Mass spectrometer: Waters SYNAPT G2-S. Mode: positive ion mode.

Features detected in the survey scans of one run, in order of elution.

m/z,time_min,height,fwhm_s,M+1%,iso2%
331.8838,0.24,4.3e2,28,-,-
287.9244,0.38,2.7e2,36,-,-
138.9920,0.43,3.4e2,15,-,-
229.8798,0.43,2.0e2,16,-,-
243.8978,0.51,4.1e2,23,-,-
267.1335,0.51,3.9e2,43,-,-
259.9150,0.51,1.8e2,15,-,-
335.8566,0.57,3.9e2,15,-,-
171.1496,0.63,1.7e3,43,-,-
116.0707,0.71,7.4e2,17,-,-
130.0501,0.77,1.3e3,20,-,-
219.0255,0.77,6.8e2,12,-,-
366.1073,0.77,2.6e2,60,-,-
256.8210,0.90,8.3e2,16,-,-
149.0230,0.90,6.7e2,28,-,-
200.8594,0.90,3.6e2,25,-,-
112.8964,0.90,2.3e2,36,-,-
173.0789,0.98,1.6e3,23,-,-
350.0844,0.98,1.3e3,12,-,-
153.0664,0.98,1.2e3,20,-,-
148.9329,0.98,8.9e2,20,-,-
189.0074,0.98,6.9e2,16,-,-
349.8989,0.98,6.7e2,20,-,-
187.1265,0.98,4.8e2,44,-,-
115.9569,0.98,4.5e2,16,-,-
139.9556,0.98,4.3e2,20,-,-
216.9559,0.98,3.1e2,20,-,-
201.0730,1.04,1.9e3,16,-,-
215.9718,1.04,1.9e3,16,-,-
250.0935,1.04,1.8e3,12,-,-
159.0917,1.04,1.8e3,20,-,-
114.0915,1.04,1.7e3,16,-,-
130.0656,1.04,1.6e3,12,-,-
233.9820,1.04,1.5e3,28,-,-
195.0365,1.04,1.3e3,28,-,-
157.0840,1.04,1.2e3,20,-,-
113.9401,1.04,1.2e3,16,-,-
128.9859,1.04,1.2e3,32,-,-
154.9665,1.04,1.1e3,20,-,-
115.0545,1.04,1.0e3,23,-,-
